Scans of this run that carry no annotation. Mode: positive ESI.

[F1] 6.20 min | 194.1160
#M/Z	intensity
88.0468	6
98.9734	8
99.9891	9
105.0697	8
110.9727	7
120.0488	5
124.0920	9
132.8900	3
135.0458	13
145.1221	6
146.9926	10
151.9975	7
152.9674	6
154.9647	7
156.0625	6
157.0302	6
165.0060	9
165.9964	7
169.9537	6
169.9781	4
170.9573	6
177.0190	7
183.0922	5
194.1137	100

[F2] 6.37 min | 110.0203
#M/Z	intensity
77.9965	12
86.0077	21
87.0021	100
96.0065	28
97.0076	39
98.0123	16
99.0120	20
102.0329	18

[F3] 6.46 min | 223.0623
#M/Z	intensity
101.9469	14
118.9936	11
139.0662	7
149.1312	20
158.0106	24
159.0093	10
159.0434	20
159.9427	16
162.9645	16
163.0391	18
177.0272	16
177.9581	12
178.0779	29
178.1242	8
178.9646	17
186.0157	27
191.0008	29
198.9919	26
205.2069	15
206.2020	18
207.0244	34
208.0265	20
209.0081	26
210.9933	11
211.1540	12
213.0157	20
223.0619	100

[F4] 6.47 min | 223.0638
#M/Z	intensity
83.0184	8
98.9716	18
102.9693	9
116.9840	8
119.0454	9
121.0639	6
137.0572	6
140.9617	7
158.0139	13
159.9498	6
164.9996	9
176.0311	8
181.9907	17
182.9602	8
185.0502	8
188.0719	10
190.8932	14
191.0025	6
191.9961	6
198.9977	7
200.0229	9
200.7864	6
203.2017	11
206.0847	8
207.0306	40
208.0315	13
217.0742	8
223.0626	100

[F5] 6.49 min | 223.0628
#M/Z	intensity
118.0449	9
139.9980	12
141.0071	10
142.0132	9
147.1208	7
149.1301	22
158.0190	7
158.9944	9
177.9534	12
178.1201	11
181.9250	6
187.0450	6
189.0219	5
190.9933	7
199.9940	16
202.0352	16
203.9884	14
207.0332	26
209.0109	10
214.0867	12
223.0618	100

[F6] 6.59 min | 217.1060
#M/Z	intensity
125.0317	8
132.9673	6
133.0630	15
133.9302	5
151.0518	8
157.0626	12
159.0115	19
161.0303	5
176.9744	9
177.0035	10
182.1626	8
192.9560	7
193.0042	13
195.0149	18
199.0098	6
201.0442	6
205.0871	12
211.7642	6
214.9824	11
217.1040	100

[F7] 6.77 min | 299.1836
#M/Z	intensity
89.0602	10
125.0332	6
149.0952	5
150.9744	8
165.0145	6
169.0847	10
184.9982	7
192.9578	5
196.9778	12
198.9447	10
199.9773	7
201.0279	5
206.9504	5
219.9953	12
225.0935	10
228.0064	5
228.9966	11
243.9361	7
247.0341	7
261.2383	8
276.0092	7
276.9162	5
277.0095	7
277.0783	5
282.1477	5
283.1535	7
297.2532	10
299.1823	100

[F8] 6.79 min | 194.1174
#M/Z	intensity
76.0574	7
82.0630	6
83.0237	18
83.0725	18
84.0742	11
112.9911	9
115.9585	6
129.9946	12
131.9558	7
133.0904	8
133.9657	8
134.9641	7
135.0016	6
135.0404	13
139.1329	7
140.0404	8
142.9877	8
151.9748	8
152.0391	13
152.9702	11
161.0123	13
165.0697	9
171.0192	10
177.1417	8
184.9693	9
190.0318	7
192.0673	11
194.1191	100

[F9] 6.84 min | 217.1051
#M/Z	intensity
90.9794	11
133.9670	6
135.0862	12
140.0042	5
140.9762	9
141.0008	9
143.0574	9
151.9396	6
151.9663	8
158.0118	19
165.1253	5
173.9802	21
174.9597	12
174.9902	7
176.0220	9
176.0561	10
176.9763	7
186.9289	6
191.9970	8
192.9691	7
193.0232	6
193.9741	5
199.1767	6
201.0194	10
209.9909	10
213.0069	5
213.1122	8
217.1040	100

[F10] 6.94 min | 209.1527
#M/Z	intensity
84.9587	6
125.9860	17
138.9955	10
143.9946	9
148.9884	6
149.0674	4
151.0879	4
154.0322	3
156.0524	8
157.0654	6
157.9704	4
165.0079	6
167.0056	4
167.0701	5
171.0311	3
189.0201	6
189.9382	6
192.0651	5
195.0047	6
195.1164	11
197.0098	7
207.0288	4
209.1541	100

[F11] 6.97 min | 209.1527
#M/Z	intensity
84.0437	12
84.9610	11
114.9580	14
120.9815	8
121.0740	10
125.9872	22
126.9883	9
128.8943	8
143.9957	14
149.0555	9
150.0648	9
152.0825	10
155.0735	7
167.9612	8
175.1094	9
176.0815	10
179.0580	17
185.0241	9
185.0452	11
187.0446	12
191.1370	9
194.1239	9
201.0088	7
201.2314	8
203.0035	11
205.1179	10
206.1037	13
209.1516	100

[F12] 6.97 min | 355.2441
#M/Z	intensity
81.0585	5
123.0791	11
132.9791	7
141.9898	5
155.9951	4
198.1261	4
202.2200	7
203.9161	6
230.1357	4
244.8787	5
255.0267	8
255.0669	5
270.9824	7
277.1873	7
282.9988	4
290.9306	5
292.9730	7
293.1679	5
294.1076	5
295.1925	8
297.0370	4
307.0651	5
311.9628	7
312.1279	5
317.0706	6
321.0236	4
326.7025	7
355.2462	100

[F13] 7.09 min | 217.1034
#M/Z	intensity
97.9966	18
134.0656	5
140.0014	8
155.9428	8
156.0414	6
162.0724	11
166.0305	15
172.9432	9
175.0253	8
176.1069	9
178.0654	13
186.0824	19
193.0005	6
194.9967	8
200.1718	11
202.9956	15
205.0064	12
217.1045	100

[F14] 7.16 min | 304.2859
#M/Z	intensity
113.0557	9
124.0827	8
138.8952	11
154.9983	13
158.9233	10
162.0270	15
183.9819	14
211.0564	8
220.9607	10
221.8641	13
224.2369	15
226.9544	8
228.1105	13
232.9250	15
239.0262	10
253.9642	13
256.2397	11
257.0305	13
260.0753	9
260.9999	15
262.0072	16
268.0683	10
282.9517	12
288.2209	10
297.9919	11
302.2018	12
302.3755	9
304.2872	100

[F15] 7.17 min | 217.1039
#M/Z	intensity
80.9473	7
98.9793	10
109.1078	9
133.9263	10
133.9649	6
134.8478	8
135.9274	10
140.0039	5
151.9402	12
151.9772	8
152.9861	8
161.8897	7
170.1498	10
175.9050	6
176.9454	8
176.9693	9
176.9901	7
177.0277	7
183.0140	8
192.9693	12
195.0006	6
197.0530	8
203.9801	8
205.0549	7
210.9857	10
215.0834	4
217.1042	100

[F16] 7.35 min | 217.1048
#M/Z	intensity
98.9764	18
116.9975	13
129.0626	12
132.9653	14
133.9289	33
133.9901	8
135.9247	8
140.9979	14
147.0812	13
169.9478	10
174.9575	16
174.9756	15
175.9588	10
175.9871	12
176.1150	10
176.9557	15
185.0635	25
188.0013	5
191.9972	10
193.9929	12
198.8898	11
199.0295	14
210.9915	12
212.9702	14
217.1036	100

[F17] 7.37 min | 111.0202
#M/Z	intensity
77.9978	35
78.9995	36
85.0736	14
87.0037	100
88.0035	71
89.0023	24
91.0071	11
96.0105	55
97.0097	84
98.0191	9
99.0135	55
99.9460	13
100.0122	24
106.0148	11
107.0113	21
109.0188	13

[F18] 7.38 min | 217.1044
#M/Z	intensity
133.9292	15
134.8852	10
141.1247	9
145.0160	9
150.9718	6
151.9384	7
157.9403	5
158.9926	8
160.0901	7
169.9767	6
171.9536	10
174.9568	9
176.9895	7
179.9673	9
181.0262	10
189.0942	7
192.9878	8
193.9785	8
194.9885	11
199.9546	7
201.1541	6
204.0672	9
208.1166	10
209.9436	6
213.0131	10
217.1046	100

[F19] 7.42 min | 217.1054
#M/Z	intensity
98.9185	7
132.9576	8
133.9304	22
135.9222	7
137.9828	4
140.9833	8
141.1294	8
146.9991	8
152.9745	5
154.9900	5
156.9836	15
158.0142	8
158.9919	9
159.0112	10
165.0119	8
171.0360	7
171.9909	7
173.9665	7
176.9754	13
194.9491	8
194.9866	8
199.1219	8
210.9877	12
212.9862	10
215.0001	11
217.1019	100

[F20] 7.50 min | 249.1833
#M/Z	intensity
81.0340	6
121.0636	8
129.8858	9
137.9349	8
148.0641	13
175.9482	7
186.9342	7
186.9972	5
192.0175	9
192.1068	9
196.9892	10
203.0608	9
206.0012	11
215.9779	10
226.9070	6
237.1228	8
237.8794	7
242.0628	5
242.9798	8
246.0977	8
249.1815	100

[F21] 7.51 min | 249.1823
#M/Z	intensity
123.0855	10
124.0826	10
135.9471	6
152.1808	9
159.0035	23
166.9884	10
185.1037	11
185.9205	5
197.0153	15
202.0324	15
204.1329	9
207.0488	10
210.9641	11
217.0568	13
227.0854	13
249.1821	100

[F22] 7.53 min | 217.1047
#M/Z	intensity
79.0189	5
86.0946	6
116.9925	3
132.9539	5
133.9326	11
135.9242	10
138.0006	4
140.0024	8
149.0081	7
151.9353	6
155.0786	6
157.9539	7
159.9201	3
170.9810	6
174.9536	6
176.0297	7
176.9848	7
194.0197	9
195.1120	7
196.0083	6
201.0065	6
201.1057	5
217.1022	100

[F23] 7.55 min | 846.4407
#M/Z	intensity
119.0856	16
135.0797	5
281.1381	5
415.2118	23
416.2179	6
432.2357	11
433.2417	4
437.1944	100
438.1952	9

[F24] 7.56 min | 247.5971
#M/Z	intensity
98.9751	6
107.0842	11
120.9783	6
123.0757	4
124.0873	10
125.0850	6
134.9701	4
135.0812	16
140.9797	5
142.0446	6
147.0449	6
149.0361	8
156.0242	6
156.0429	12
167.0049	7
169.0519	42
173.0111	12
178.0565	33
191.0396	6
191.9907	5
194.1424	13
202.9976	4
205.2595	7
209.0464	10
214.0762	11
227.0824	8
236.0875	100
245.0934	49

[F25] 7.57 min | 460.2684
#M/Z	intensity
92.0462	12
116.0687	13
119.0856	100
120.0911	40
133.0655	19
222.8759	12
241.9355	11
277.9385	11
281.1354	11
284.8831	12
289.0166	14
315.9162	13
322.8306	13
325.3184	12
327.0303	13
334.0538	13
349.3112	19
355.0053	13
374.3363	21
396.0051	14
406.9798	15
415.2051	48
416.2173	51
417.2117	13
419.2141	17
434.1843	19
448.8015	12
460.2636	15

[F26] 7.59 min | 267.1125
#M/Z	intensity
103.0751	5
128.9819	5
133.9796	3
135.0747	4
140.9890	6
153.0589	4
156.8891	5
166.0749	4
178.0543	6
185.9845	4
195.0962	5
204.0836	5
205.9187	5
213.0570	6
214.0728	5
223.9391	5
224.0701	5
225.0793	5
235.0680	10
236.0861	10
245.0914	4
249.0021	4
249.0999	10
252.0880	77
253.0912	25
254.1010	4
255.9786	5
267.1148	100

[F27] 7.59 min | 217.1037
#M/Z	intensity
76.0403	13
98.9750	13
113.9522	16
116.9820	7
135.9660	13
150.9354	9
151.9383	9
152.9391	10
153.9381	14
158.0162	21
163.9967	13
167.1743	9
171.0038	5
176.0126	9
176.9496	14
186.1036	16
191.0589	9
192.9101	10
192.9803	10
193.9762	13
206.8150	7
217.1015	100

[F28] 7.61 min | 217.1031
#M/Z	intensity
98.9743	11
98.9925	9
129.9885	10
133.9345	10
140.0015	10
140.9978	6
152.9346	20
153.9357	8
158.0126	5
174.8989	19
175.0780	12
175.9517	10
175.9858	11
176.0258	10
180.0806	8
185.1055	17
192.9731	20
213.0020	30
217.1039	100

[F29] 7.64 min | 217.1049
#M/Z	intensity
83.9756	5
97.9894	7
110.9747	9
119.0834	9
126.9642	6
126.9980	9
132.9590	5
133.9610	8
134.9358	9
135.9242	5
138.0964	5
151.9406	22
155.9747	7
158.0116	6
173.9825	7
174.9609	7
186.0332	8
188.9957	9
192.9693	9
193.0074	9
194.9845	7
194.9969	10
195.0119	9
196.9659	7
211.9907	5
212.9902	8
217.1058	100

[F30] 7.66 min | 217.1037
#M/Z	intensity
98.9878	6
133.9290	7
133.9377	11
134.9655	8
148.9323	8
151.9595	8
152.9666	7
158.8862	9
163.9788	9
165.0080	7
174.9559	10
176.0749	14
176.9897	10
177.0121	10
183.0060	9
185.0884	12
194.9603	9
199.1492	9
217.1077	100

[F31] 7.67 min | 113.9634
#M/Z	intensity
85.9444	18
90.9488	13
93.9524	12
100.0087	23
108.0144	18
113.9631	100

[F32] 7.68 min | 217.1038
#M/Z	intensity
97.9918	11
133.9296	29
133.9726	10
135.9216	14
147.0018	19
154.9918	17
155.9042	10
174.9536	26
174.9920	21
176.9509	13
176.9828	5
179.9566	13
182.9958	14
187.8875	13
194.0028	11
205.0348	6
210.8893	6
217.1045	100

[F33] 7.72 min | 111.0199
#M/Z	intensity
74.9360	9
77.9972	27
78.9988	9
83.9983	15
87.0041	50
88.0032	100
88.0222	27
88.1201	14
91.0078	12
93.0021	10
96.0085	32
97.0099	89
98.9856	9
99.0152	26
99.9655	10
100.0103	27
100.1333	6
101.1374	4
102.0259	4
109.0184	49
111.0216	9

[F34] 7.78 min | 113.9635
#M/Z	intensity
90.9505	15
93.9545	19
99.0050	20
102.0124	33
107.0202	9
111.0145	34
113.9622	100

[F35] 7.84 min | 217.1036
#M/Z	intensity
98.9752	9
104.9857	9
107.9186	7
115.9642	8
116.9694	8
133.9264	5
134.9613	7
135.9176	9
151.9408	9
158.9908	8
165.0047	10
173.9794	8
174.1029	6
174.9044	9
174.9535	18
177.0184	7
192.9154	9
194.0192	5
195.0239	12
195.1092	9
197.0145	12
198.0214	7
199.0396	11
203.0945	12
211.8636	8
215.2581	7
217.1020	100

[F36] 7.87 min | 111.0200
#M/Z	intensity
79.0034	20
83.9984	13
87.0047	41
88.0042	100
89.0018	10
91.0219	13
96.0089	22
96.0539	13
97.0108	80
97.0285	11
99.0157	22
100.0090	14
106.0140	29
109.0174	20

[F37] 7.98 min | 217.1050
#M/Z	intensity
98.9746	11
112.0643	7
116.9867	8
133.9411	12
135.0998	6
135.9236	17
143.0901	13
151.9404	16
156.8931	7
170.9839	7
173.9789	5
174.9607	4
175.9589	10
176.9361	6
181.0104	9
190.0770	8
191.9235	5
192.8730	7
194.8314	5
194.9802	6
195.9728	6
209.9361	8
215.1196	8
217.1035	100

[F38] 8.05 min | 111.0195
#M/Z	intensity
78.0016	7
79.0006	14
87.0034	100
87.9306	8
87.9714	5
88.0039	73
88.0237	10
89.0025	7
92.9045	5
96.0099	52
96.9879	6
97.0082	63
97.9948	8
98.0106	7
98.9436	7
98.9880	9
99.0143	17
99.9941	11
100.0128	15
105.0163	8
106.0169	22
107.0106	6
108.9207	5
108.9828	6
109.0186	16
109.1159	5
111.0169	5

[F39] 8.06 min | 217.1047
#M/Z	intensity
83.0218	13
98.9767	19
131.9723	8
133.9273	31
135.8980	11
135.9250	28
139.1471	10
151.9418	15
153.9358	9
154.8999	12
156.9747	10
163.1516	11
169.0979	12
173.9813	9
175.0790	9
175.9867	7
176.0248	8
191.9690	9
195.9718	9
196.9953	8
199.0017	9
201.0098	8
203.0111	11
203.1120	11
209.9356	9
209.9857	8
211.9324	9
217.1056	100

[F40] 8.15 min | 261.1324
#M/Z	intensity
74.9315	12
116.9819	9
124.0639	9
134.9998	5
139.9981	9
146.9982	9
149.0097	11
167.9914	8
173.0107	7
174.8917	10
177.1051	13
194.0085	9
212.9706	5
217.2086	20
222.0950	20
231.0316	7
235.9551	6
241.8489	9
248.0153	12
254.9739	14
261.1322	100

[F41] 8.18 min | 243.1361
#M/Z	intensity
141.0210	6
146.0040	4
159.0103	6
159.9390	5
159.9690	7
174.9048	7
183.1075	8
201.0137	5
202.8960	7
202.9811	4
208.8827	11
213.0681	9
228.1232	8
231.8948	8
243.1348	100

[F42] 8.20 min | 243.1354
#M/Z	intensity
84.9589	5
98.9764	12
102.9715	4
117.0000	5
146.9784	4
155.9755	5
159.9673	7
167.9757	5
174.9912	5
177.9516	6
183.1457	4
195.0152	3
200.9706	9
215.9911	3
227.1637	2
243.1340	100

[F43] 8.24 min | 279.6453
#M/Z	intensity
104.1071	76
110.1064	32
112.9801	35
116.9847	38
126.1279	42
136.9295	49
139.0296	35
148.0053	41
148.9217	47
154.9414	32
156.8903	100
171.9182	35
172.9639	39
174.8951	32
180.9580	54
182.1049	36
185.0899	47
194.9565	47
197.9176	76
205.1005	31
210.9208	47
216.9347	41
222.1205	36
224.1005	32
233.9379	61
244.9134	34
256.9312	32
259.9715	36

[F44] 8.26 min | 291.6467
#M/Z	intensity
86.0963	69
88.0369	33
91.0550	65
106.0490	65
136.9272	57
137.1271	47
155.1477	100
156.9153	59
177.9988	94
181.0477	43
183.0474	65
191.0147	63
214.0330	63
231.1231	63
233.1549	75
234.9237	33
236.9810	29
243.0390	31
247.9950	61
248.9573	67
249.0090	76
249.9126	41
251.9854	51
268.9504	47
271.1139	41
274.8238	39
278.9589	53

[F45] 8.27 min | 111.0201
#M/Z	intensity
77.9988	21
78.8738	4
78.9992	14
87.0042	100
88.0049	41
89.0025	8
90.0078	8
93.0058	7
96.0107	20
97.0090	32
99.0133	29
100.0108	13
101.0103	13
106.0161	27
109.0186	8

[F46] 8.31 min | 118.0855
#M/Z	intensity
75.0593	9
76.9338	8
85.9379	8
108.9145	10
115.0123	11
118.0838	100

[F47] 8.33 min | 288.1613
#M/Z	intensity
86.0950	35
118.9266	23
120.8834	17
126.8525	22
136.9201	14
148.0872	16
157.0924	17
181.0207	17
181.9653	15
184.0745	60
185.0747	28
186.0772	19
191.0599	14
201.9795	25
217.8887	22
225.1053	22
236.9518	22
239.8872	14
245.8784	17
252.9039	16
258.0384	18
266.8000	23
276.1660	23
277.1541	100
281.9044	37
281.9612	17
286.1521	35
286.2052	20

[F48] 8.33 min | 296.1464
#M/Z	intensity
83.0838	13
123.0585	12
137.1332	18
149.0181	15
150.1083	21
151.0134	15
168.0370	22
184.9545	14
189.0854	14
197.0318	12
199.9374	13
205.0699	15
207.1757	13
208.9873	14
214.9608	15
228.9029	15
233.8919	17
237.9992	15
240.1009	100
240.2416	13
252.9104	13
256.0023	30
258.0067	15
268.9969	13
270.9513	19
274.9490	19
275.8121	13
285.1408	13

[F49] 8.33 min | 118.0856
#M/Z	intensity
116.9692	10
117.1375	6
117.9592	17
118.0859	100

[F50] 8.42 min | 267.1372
#M/Z	intensity
118.9172	20
123.0832	23
133.0719	27
136.9305	95
139.9964	19
154.9395	100
154.9954	22
156.8881	24
156.9722	20
159.9895	17
168.9833	26
172.9572	46
173.8649	12
184.8837	36
188.0357	34
202.8954	46
207.0929	18
210.9635	32
212.9876	22
220.9054	11
222.9160	20
224.9969	27
228.9796	70
232.8695	19
243.9221	18
244.2311	19
256.1346	20
261.9250	16

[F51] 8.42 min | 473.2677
#M/Z	intensity
99.9875	4
120.9693	5
145.9980	5
176.9887	6
190.8379	4
195.0029	8
210.9686	5
290.9375	4
313.2754	21
336.2656	6
405.1561	4
415.2300	12
429.1358	6
433.1198	6
433.2321	100
434.2377	20
442.7354	13
449.1953	17
450.2036	7
451.7520	5
464.2717	5
467.2047	6
471.0884	4
473.2619	12

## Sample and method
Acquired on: maXis
Sample: run type: pooled QC
Study: CalTech murine model autism study
